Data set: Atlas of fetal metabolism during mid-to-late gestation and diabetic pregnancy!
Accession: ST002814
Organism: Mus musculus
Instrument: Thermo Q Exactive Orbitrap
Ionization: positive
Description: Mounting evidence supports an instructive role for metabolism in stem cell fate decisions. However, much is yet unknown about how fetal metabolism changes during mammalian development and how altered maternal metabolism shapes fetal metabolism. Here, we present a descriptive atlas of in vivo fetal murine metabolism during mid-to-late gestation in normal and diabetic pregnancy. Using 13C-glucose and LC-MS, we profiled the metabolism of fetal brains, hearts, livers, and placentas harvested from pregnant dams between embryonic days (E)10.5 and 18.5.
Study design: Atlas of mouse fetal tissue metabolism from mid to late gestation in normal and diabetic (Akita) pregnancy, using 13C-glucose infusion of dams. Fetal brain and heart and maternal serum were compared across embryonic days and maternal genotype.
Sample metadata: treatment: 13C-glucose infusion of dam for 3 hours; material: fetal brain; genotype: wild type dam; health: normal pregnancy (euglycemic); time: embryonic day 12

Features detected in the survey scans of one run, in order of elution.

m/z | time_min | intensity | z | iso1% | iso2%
117.0862 | 5.95 | 1.4e5 | - | - | -
309.1458 | 5.95 | 1.1e5 | - | - | -
204.0620 | 5.95 | 8.1e4 | - | - | -
387.1404 | 5.95 | 7.9e4 | - | - | -
279.0992 | 5.95 | 6.7e4 | - | - | -
182.0529 | 5.95 | 5.0e4 | - | - | -
217.1170 | 5.95 | 3.0e4 | - | - | -
245.1228 | 5.95 | 2.8e4 | - | - | -
428.2356 | 5.95 | 2.7e4 | - | - | -
227.1375 | 5.95 | 2.5e4 | - | - | -
70.0718 | 5.95 | 1.9e4 | - | - | -
71.0729 | 5.95 | 1.6e4 | - | - | -
286.1743 | 6.00 | 1.4e5 | - | - | -
226.0438 | 6.00 | 1.1e5 | - | - | -
297.1427 | 6.00 | 9.4e4 | - | - | -
147.0433 | 6.00 | 8.7e4 | - | - | -
154.0257 | 6.00 | 8.7e4 | - | - | -
234.1426 | 6.00 | 8.4e4 | 1 | 28 | -
254.1222 | 6.00 | 8.3e4 | - | - | -
350.0993 | 6.00 | 7.7e4 | - | - | -
157.0965 | 6.00 | 6.9e4 | - | - | -
123.0437 | 6.00 | 6.3e4 | - | - | -
220.0357 | 6.00 | 4.7e4 | - | - | -
343.2316 | 6.00 | 4.0e4 | - | - | -
337.1584 | 6.00 | 3.4e4 | - | - | -
231.1699 | 6.00 | 3.2e4 | - | - | -
409.1222 | 6.00 | 2.9e4 | - | - | -
161.0912 | 6.06 | 9.1e4 | - | - | -
182.1065 | 6.06 | 6.2e4 | - | - | -
393.1664 | 6.06 | 5.7e4 | - | - | -
229.1534 | 6.06 | 5.6e4 | - | - | -
371.1102 | 6.06 | 5.0e4 | - | - | -
225.0858 | 6.06 | 4.9e4 | - | - | -
284.0969 | 6.06 | 4.5e4 | - | - | -
83.0606 | 6.06 | 2.4e4 | - | - | -
188.0342 | 6.11 | 1.8e5 | - | - | -
160.1852 | 6.11 | 7.9e4 | - | - | -
143.0809 | 6.16 | 1.9e5 | - | - | -
364.1149 | 6.16 | 1.9e5 | 1 | 24 | -
117.0769 | 6.16 | 1.3e5 | - | - | -
152.0466 | 6.16 | 1.2e5 | - | - | -
116.0963 | 6.16 | 8.3e4 | - | - | -
247.1276 | 6.16 | 8.1e4 | - | - | -
162.1565 | 6.16 | 5.8e4 | - | - | -
209.0677 | 6.16 | 5.2e4 | - | - | -
106.0861 | 6.16 | 3.4e4 | - | - | -
219.1327 | 6.21 | 8.7e4 | - | - | -
386.0967 | 6.21 | 6.9e4 | - | - | -
160.1602 | 6.21 | 6.3e4 | - | - | -
224.1118 | 6.21 | 5.0e4 | - | - | -
70.0638 | 6.21 | 4.5e4 | - | - | -
163.1367 | 6.26 | 1.6e5 | - | - | -
161.1297 | 6.26 | 1.1e5 | - | - | -
213.0625 | 6.26 | 9.8e4 | - | - | -
388.1366 | 6.26 | 9.0e4 | - | - | -
407.1084 | 6.26 | 7.8e4 | - | - | -
167.1534 | 6.26 | 7.8e4 | - | - | -
117.0764 | 6.26 | 7.2e4 | - | - | -
102.0912 | 6.26 | 6.8e4 | - | - | -
139.0172 | 6.26 | 6.0e4 | - | - | -
123.0400 | 6.26 | 5.8e4 | - | - | -
85.0280 | 6.26 | 4.1e4 | - | - | -
432.2349 | 6.26 | 2.4e4 | - | - | -
160.0790 | 6.32 | 1.6e5 | - | - | -
181.0073 | 6.32 | 8.2e4 | - | - | -
390.1431 | 6.32 | 7.2e4 | - | - | -
160.1051 | 6.32 | 7.1e4 | - | - | -
389.1401 | 6.32 | 5.5e4 | - | - | -
235.1164 | 6.32 | 5.1e4 | - | - | -
112.0755 | 6.32 | 4.6e4 | - | - | -
103.0390 | 6.32 | 3.6e4 | - | - | -
183.0425 | 6.37 | 7.8e4 | - | - | -
199.0358 | 6.37 | 6.2e4 | - | - | -
230.0413 | 6.37 | 5.7e4 | - | - | -
276.1943 | 6.37 | 4.4e4 | - | - | -
178.1065 | 6.37 | 4.0e4 | - | - | -
291.0199 | 6.37 | 3.2e4 | - | - | -
160.1564 | 6.42 | 1.3e5 | - | - | -
212.0829 | 6.42 | 1.1e5 | - | - | -
212.0626 | 6.42 | 1.1e5 | - | - | -
269.0381 | 6.42 | 1.0e5 | - | - | -
144.1012 | 6.42 | 4.5e4 | - | - | -
150.0753 | 6.42 | 4.4e4 | - | - | -
279.1171 | 6.42 | 2.9e4 | - | - | -
104.0422 | 6.42 | 2.1e4 | - | - | -
220.0804 | 6.47 | 1.5e5 | - | - | -
260.0727 | 6.47 | 1.2e5 | - | - | -
262.1272 | 6.47 | 8.3e4 | - | - | -
204.0768 | 6.47 | 6.6e4 | - | - | -
158.0804 | 6.47 | 3.9e4 | - | - | -
189.1224 | 6.47 | 2.9e4 | - | - | -
118.0998 | 6.47 | 1.7e4 | - | - | -
180.0859 | 6.53 | 1.4e5 | - | - | -
168.0758 | 6.53 | 1.3e5 | - | - | -
203.0516 | 6.53 | 1.1e5 | - | - | -
238.0910 | 6.53 | 9.4e4 | - | - | -
203.0735 | 6.53 | 8.1e4 | - | - | -
330.1277 | 6.53 | 4.6e4 | - | - | -
236.1488 | 6.53 | 4.4e4 | - | - | -
228.0524 | 6.53 | 4.3e4 | - | - | -
292.0340 | 6.53 | 4.3e4 | - | - | -
413.0949 | 6.53 | 4.2e4 | - | - | -
205.0803 | 6.53 | 3.6e4 | - | - | -
274.1018 | 6.53 | 3.6e4 | - | - | -
256.2621 | 6.53 | 3.5e4 | - | - | -
533.1916 | 6.53 | 3.4e4 | - | - | -
158.1170 | 6.53 | 3.1e4 | - | - | -
166.0853 | 6.53 | 2.4e4 | - | - | -
135.0661 | 6.53 | 2.4e4 | - | - | -
156.1013 | 6.53 | 2.0e4 | - | - | -
713.0634 | 6.58 | 2.1e5 | - | - | -
711.0663 | 6.58 | 1.9e5 | - | - | -
715.0604 | 6.58 | 1.8e5 | - | - | -
344.0870 | 6.58 | 1.4e5 | - | - | -
717.0572 | 6.58 | 1.1e5 | - | - | -
116.0560 | 6.58 | 8.8e4 | - | - | -
192.0493 | 6.58 | 8.7e4 | - | - | -
225.0705 | 6.58 | 5.8e4 | - | - | -
240.1411 | 6.58 | 5.7e4 | - | - | -
718.0185 | 6.58 | 4.7e4 | - | - | -
383.2153 | 6.58 | 4.7e4 | - | - | -
716.0212 | 6.58 | 4.4e4 | - | - | -
195.0869 | 6.58 | 4.3e4 | - | - | -
248.1115 | 6.58 | 4.2e4 | - | - | -
342.2003 | 6.58 | 3.6e4 | - | - | -
210.0601 | 6.58 | 3.5e4 | - | - | -
198.0964 | 6.58 | 3.1e4 | - | - | -
220.1168 | 6.58 | 3.0e4 | - | - | -
172.0958 | 6.58 | 2.9e4 | - | - | -
100.0757 | 6.58 | 2.7e4 | - | - | -
190.0813 | 6.58 | 2.6e4 | - | - | -
360.1379 | 6.58 | 2.6e4 | - | - | -
159.0758 | 6.58 | 2.6e4 | - | - | -
212.1217 | 6.58 | 2.1e4 | - | - | -
351.1564 | 6.58 | 1.9e4 | - | - | -
360.0606 | 6.58 | 1.9e4 | - | - | -
80.9481 | 6.58 | 1.7e4 | - | - | -
257.1676 | 6.58 | 1.5e4 | - | - | -
212.1262 | 6.64 | 1.6e5 | - | - | -
204.0970 | 6.64 | 1.4e5 | 1 | 15 | -
253.1098 | 6.64 | 1.2e5 | - | - | -
282.1168 | 6.64 | 1.1e5 | - | - | -
266.0290 | 6.64 | 1.0e5 | - | - | -
261.1366 | 6.64 | 8.4e4 | 1 | 22 | -
288.1368 | 6.64 | 8.1e4 | - | - | -
384.1478 | 6.64 | 7.7e4 | - | - | -
257.1230 | 6.64 | 6.2e4 | - | - | -
212.0524 | 6.64 | 5.3e4 | - | - | -
332.0734 | 6.64 | 4.0e4 | - | - | -
168.0681 | 6.64 | 2.9e4 | - | - | -
246.1324 | 6.64 | 2.6e4 | - | - | -
220.0627 | 6.64 | 2.2e4 | - | - | -
191.1097 | 6.64 | 2.2e4 | - | - | -
261.0740 | 6.64 | 2.1e4 | - | - | -
124.0965 | 6.64 | 2.0e4 | - | - | -
139.0496 | 6.64 | 1.7e4 | - | - | -
149.1166 | 6.64 | 1.4e4 | - | - | -
255.1164 | 6.69 | 1.7e5 | - | - | -
254.1132 | 6.69 | 9.8e4 | - | - | -
274.0884 | 6.69 | 9.0e4 | - | - | -
280.1085 | 6.69 | 7.0e4 | - | - | -
219.0965 | 6.69 | 6.6e4 | - | - | -
256.1200 | 6.69 | 5.2e4 | - | - | -
283.1195 | 6.69 | 4.8e4 | - | - | -
212.1359 | 6.69 | 4.7e4 | - | - | -
207.1071 | 6.69 | 4.7e4 | - | - | -
277.0985 | 6.69 | 4.5e4 | - | - | -
574.0914 | 6.69 | 4.2e4 | - | - | -
259.1298 | 6.69 | 4.0e4 | - | - | -
178.0703 | 6.69 | 4.0e4 | - | - | -
275.0917 | 6.69 | 3.8e4 | - | - | -
440.2032 | 6.69 | 3.7e4 | - | - | -
292.1010 | 6.69 | 3.4e4 | - | - | -
260.1331 | 6.69 | 2.9e4 | - | - | -
276.0949 | 6.69 | 2.8e4 | - | - | -
142.0856 | 6.69 | 2.6e4 | - | - | -
200.1121 | 6.69 | 2.5e4 | - | - | -
401.1746 | 6.69 | 2.5e4 | - | - | -
284.1240 | 6.69 | 2.3e4 | - | - | -
189.1056 | 6.69 | 2.2e4 | - | - | -
732.5481 | 6.69 | 1.9e4 | - | - | -
237.1063 | 6.69 | 1.5e4 | - | - | -
212.1046 | 6.74 | 1.7e5 | - | - | -
406.1296 | 6.74 | 1.7e5 | 1 | 21 | -
164.0286 | 6.74 | 1.3e5 | - | - | -
194.0650 | 6.74 | 1.2e5 | - | - | -
215.0931 | 6.74 | 7.9e4 | - | - | -
310.1112 | 6.74 | 5.4e4 | - | - | -
212.1076 | 6.74 | 5.0e4 | - | - | -
314.0829 | 6.74 | 4.4e4 | - | - | -
288.0107 | 6.74 | 4.1e4 | - | - | -
304.0984 | 6.74 | 3.7e4 | - | - | -
247.0765 | 6.74 | 2.7e4 | - | - | -
277.0878 | 6.74 | 2.5e4 | - | - | -
176.1273 | 6.74 | 2.4e4 | - | - | -
477.1161 | 6.74 | 2.2e4 | - | - | -
286.1130 | 6.74 | 2.2e4 | - | - | -
429.1562 | 6.74 | 2.2e4 | - | - | -
375.1151 | 6.74 | 2.1e4 | - | - | -
487.2104 | 6.74 | 2.0e4 | - | - | -
135.0839 | 6.74 | 1.8e4 | - | - | -
278.1016 | 6.74 | 1.7e4 | - | - | -
120.0505 | 6.80 | 1.6e5 | - | - | -
142.0468 | 6.80 | 1.3e5 | - | - | -
120.0697 | 6.80 | 1.0e5 | - | - | -
193.0938 | 6.80 | 9.5e4 | - | - | -
120.0616 | 6.80 | 8.9e4 | - | - | -
211.0874 | 6.80 | 8.9e4 | - | - | -
216.0468 | 6.80 | 8.6e4 | - | - | -
358.1953 | 6.80 | 8.1e4 | - | - | -
120.1011 | 6.80 | 6.8e4 | - | - | -
205.1174 | 6.80 | 4.7e4 | - | - | -
120.0566 | 6.80 | 4.5e4 | - | - | -
236.0718 | 6.80 | 4.3e4 | - | - | -
260.1704 | 6.80 | 4.1e4 | - | - | -
503.2053 | 6.80 | 4.0e4 | - | - | -
385.0864 | 6.80 | 3.7e4 | - | - | -
423.1807 | 6.80 | 3.6e4 | - | - | -
382.1982 | 6.80 | 3.6e4 | - | - | -
234.0959 | 6.80 | 3.1e4 | - | - | -
120.0711 | 6.80 | 2.8e4 | - | - | -
313.1223 | 6.80 | 2.7e4 | - | - | -
174.0754 | 6.80 | 2.4e4 | - | - | -
422.1033 | 6.80 | 2.4e4 | - | - | -
84.0446 | 6.80 | 2.2e4 | - | - | -
265.1015 | 6.80 | 2.2e4 | - | - | -
232.0417 | 6.80 | 2.1e4 | - | - | -
224.1845 | 6.80 | 1.8e4 | - | - | -
208.0629 | 6.80 | 1.8e4 | - | - | -
251.0531 | 6.80 | 1.7e4 | - | - | -
208.0773 | 6.80 | 1.7e4 | - | - | -
180.0435 | 6.80 | 1.4e4 | - | - | -
290.1330 | 6.85 | 1.6e5 | 1 | 17 | -
212.0836 | 6.85 | 1.6e5 | - | - | -
219.0464 | 6.85 | 1.2e5 | - | - | -
176.0909 | 6.85 | 1.2e5 | - | - | -
212.1164 | 6.85 | 6.3e4 | - | - | -
231.0963 | 6.85 | 6.1e4 | - | - | -
121.0623 | 6.85 | 5.6e4 | - | - | -
198.0420 | 6.85 | 5.4e4 | - | - | -
245.1119 | 6.85 | 4.1e4 | - | - | -
189.0860 | 6.85 | 3.2e4 | - | - | -
212.0498 | 6.85 | 2.7e4 | - | - | -
405.0663 | 6.85 | 2.6e4 | - | - | -
190.0489 | 6.85 | 2.3e4 | - | - | -
401.2453 | 6.85 | 2.1e4 | - | - | -
365.2048 | 6.85 | 2.0e4 | - | - | -
487.2770 | 6.85 | 2.0e4 | - | - | -
216.0855 | 6.85 | 1.9e4 | - | - | -
346.1225 | 6.85 | 1.9e4 | - | - | -
186.1229 | 6.85 | 1.8e4 | - | - | -
266.1218 | 6.90 | 1.6e5 | - | - | -
120.0789 | 6.90 | 1.2e5 | - | - | -
272.1419 | 6.90 | 1.1e5 | - | - | -
212.1025 | 6.90 | 1.1e5 | - | - | -
267.1251 | 6.90 | 6.9e4 | - | - | -
268.1286 | 6.90 | 6.3e4 | - | - | -
164.0658 | 6.90 | 5.8e4 | - | - | -
401.2122 | 6.90 | 5.8e4 | - | - | -
146.1645 | 6.90 | 5.4e4 | - | - | -
148.0597 | 6.90 | 4.4e4 | - | - | -
360.1480 | 6.90 | 4.3e4 | - | - | -
269.1317 | 6.90 | 4.1e4 | - | - | -
218.1489 | 6.90 | 3.3e4 | - | - | -
212.0775 | 6.90 | 3.2e4 | - | - | -
186.1059 | 6.90 | 2.5e4 | - | - | -
184.0361 | 6.90 | 1.8e4 | - | - | -
317.1525 | 6.90 | 1.7e4 | - | - | -
398.0309 | 6.95 | 1.5e5 | - | - | -
523.0454 | 6.95 | 1.5e5 | - | - | -
495.1067 | 6.95 | 1.4e5 | - | - | -
383.0845 | 6.95 | 1.3e5 | - | - | -
212.1301 | 6.95 | 1.3e5 | - | - | -
273.0166 | 6.95 | 5.8e4 | - | - | -
212.1107 | 6.95 | 4.7e4 | - | - | -
332.0888 | 6.95 | 4.4e4 | - | - | -
233.1121 | 6.95 | 2.6e4 | - | - | -
280.0904 | 7.01 | 2.1e5 | - | - | -
773.0731 | 7.01 | 1.6e5 | - | - | -
247.1387 | 7.01 | 1.3e5 | - | - | -
219.1328 | 7.01 | 7.6e4 | - | - | -
223.0802 | 7.01 | 6.7e4 | - | - | -
151.0959 | 7.01 | 2.3e4 | - | - | -
231.1442 | 7.06 | 1.6e5 | - | - | -
126.0104 | 7.06 | 1.4e5 | - | - | -
343.1516 | 7.06 | 1.0e5 | - | - | -
174.0866 | 7.06 | 9.1e4 | - | - | -
309.1274 | 7.06 | 9.1e4 | - | - | -
440.0584 | 7.06 | 7.3e4 | - | - | -
250.1490 | 7.06 | 6.4e4 | - | - | -
337.1081 | 7.06 | 4.4e4 | - | - | -
283.1085 | 7.11 | 2.2e5 | - | - | -
261.6037 | 7.11 | 2.0e5 | - | - | -
126.0604 | 7.11 | 1.9e5 | - | - | -
127.0185 | 7.11 | 1.7e5 | - | - | -
98.9833 | 7.11 | 1.6e5 | - | - | -
86.0958 | 7.11 | 1.2e5 | - | - | -
469.1955 | 7.11 | 1.2e5 | - | - | -
508.1366 | 7.11 | 1.0e5 | - | - | -
126.0291 | 7.11 | 9.8e4 | - | - | -
751.0910 | 7.11 | 8.5e4 | - | - | -
71.0726 | 7.11 | 7.5e4 | - | - | -
86.0602 | 7.11 | 6.5e4 | - | - | -
715.1236 | 7.16 | 1.5e5 | - | - | -
262.6032 | 7.16 | 1.1e5 | - | - | -
257.0787 | 7.16 | 1.0e5 | - | - | -
110.0070 | 7.16 | 9.7e4 | - | - | -
520.0847 | 7.16 | 7.8e4 | - | - | -
468.1064 | 7.21 | 2.1e5 | - | - | -
126.0585 | 7.21 | 2.1e5 | - | - | -
126.0313 | 7.21 | 1.5e5 | - | - | -
90.0462 | 7.21 | 1.2e5 | - | - | -
593.1198 | 7.26 | 1.2e5 | - | - | -
258.0743 | 7.31 | 1.8e5 | - | - | -
90.0642 | 7.31 | 1.0e5 | - | - | -
93.0666 | 7.31 | 9.6e4 | - | - | -
249.1545 | 7.31 | 8.6e4 | - | - | -
106.0860 | 7.31 | 5.8e4 | - | - | -
264.1416 | 7.36 | 1.2e5 | - | - | -
325.1523 | 7.36 | 1.0e5 | - | - | -
405.2073 | 7.36 | 8.4e4 | - | - | -
87.0554 | 7.36 | 7.2e4 | - | - | -
278.1442 | 7.41 | 2.0e5 | - | - | -
789.1256 | 7.41 | 2.0e5 | 1 | 42 | -
126.0072 | 7.41 | 1.7e5 | - | - | -
485.0683 | 7.41 | 1.0e5 | - | - | -
914.1385 | 7.41 | 9.7e4 | - | - | -
123.0551 | 7.47 | 2.2e5 | - | - | -
669.1288 | 7.47 | 1.6e5 | - | - | -
158.1531 | 7.47 | 1.3e5 | - | - | -
101.0709 | 7.47 | 1.3e5 | - | - | -
147.0510 | 7.47 | 1.1e5 | - | - | -
522.1176 | 7.47 | 1.0e5 | - | - | -
152.0924 | 7.52 | 1.9e5 | - | - | -
295.1506 | 7.52 | 1.3e5 | - | - | -
129.0654 | 7.52 | 1.0e5 | - | - | -
171.0756 | 7.52 | 1.0e5 | - | - | -
112.0225 | 7.52 | 9.7e4 | - | - | -
84.0446 | 7.57 | 2.0e5 | - | - | -
152.0725 | 7.57 | 1.9e5 | - | - | -
169.0573 | 7.57 | 1.6e5 | - | - | -
146.0917 | 7.57 | 1.2e5 | - | - | -
220.0804 | 7.57 | 8.3e4 | - | - | -
157.0731 | 7.62 | 1.1e5 | - | - | -
146.1644 | 7.62 | 4.6e4 | - | - | -
214.0981 | 7.68 | 1.1e5 | - | - | -
175.0705 | 7.68 | 1.0e5 | - | - | -
266.1221 | 7.68 | 1.0e5 | - | - | -
273.0735 | 7.68 | 1.0e5 | - | - | -
293.0907 | 7.68 | 9.3e4 | - | - | -
238.0438 | 7.68 | 7.8e4 | - | - | -
172.1153 | 7.68 | 6.6e4 | - | - | -
309.0854 | 7.73 | 2.0e5 | - | - | -
361.1808 | 7.73 | 2.0e5 | - | - | -
331.0679 | 7.73 | 1.5e5 | - | - | -
148.0528 | 7.73 | 1.5e5 | - | - | -
148.0131 | 7.73 | 1.3e5 | - | - | -
441.1735 | 7.73 | 1.3e5 | - | - | -
359.1459 | 7.73 | 9.1e4 | - | - | -
330.1400 | 7.73 | 7.5e4 | - | - | -
172.1323 | 7.73 | 6.2e4 | - | - | -
265.0222 | 7.73 | 4.6e4 | - | - | -
149.0569 | 7.77 | 1.8e5 | - | - | -
146.1168 | 7.77 | 1.7e5 | - | - | -
360.1483 | 7.77 | 9.2e4 | - | - | -
291.0830 | 7.77 | 8.2e4 | - | - | -
104.1058 | 7.77 | 4.4e4 | - | - | -
629.2490 | 7.82 | 1.3e5 | - | - | -
184.1804 | 7.82 | 1.1e5 | - | - | -
89.0508 | 7.82 | 1.0e5 | - | - | -
421.1092 | 7.82 | 9.8e4 | - | - | -
88.0475 | 7.82 | 9.3e4 | - | - | -
71.0726 | 7.82 | 8.7e4 | - | - | -
514.1333 | 7.82 | 7.5e4 | - | - | -
85.0479 | 7.82 | 6.7e4 | - | - | -
148.1078 | 7.87 | 1.8e5 | - | - | -
367.3236 | 7.87 | 1.7e5 | - | - | -
86.0958 | 7.87 | 1.6e5 | - | - | -
104.0588 | 7.87 | 1.2e5 | - | - | -
103.0582 | 7.87 | 1.1e5 | - | - | -
366.9472 | 7.87 | 1.1e5 | - | - | -
104.1060 | 7.87 | 1.0e5 | - | - | -
104.0616 | 7.87 | 9.3e4 | - | - | -
108.0838 | 7.87 | 7.9e4 | - | - | -
109.0598 | 7.87 | 7.8e4 | - | - | -
104.0810 | 7.87 | 7.4e4 | - | - | -
104.0420 | 7.87 | 6.5e4 | - | - | -
148.0840 | 7.87 | 5.7e4 | - | - | -
105.0675 | 7.87 | 5.1e4 | - | - | -
148.0341 | 7.87 | 5.1e4 | - | - | -
156.0411 | 7.92 | 1.2e5 | - | - | -
150.0468 | 7.92 | 1.2e5 | - | - | -
198.0517 | 7.92 | 1.1e5 | - | - | -
91.7835 | 7.92 | 1.0e5 | - | - | -
150.0885 | 7.92 | 8.9e4 | - | - | -
149.0434 | 7.92 | 8.6e4 | - | - | -
98.9814 | 7.92 | 7.6e4 | - | - | -
242.1251 | 7.92 | 7.3e4 | - | - | -
151.0633 | 7.92 | 7.0e4 | - | - | -
184.1422 | 7.97 | 2.2e5 | - | - | -
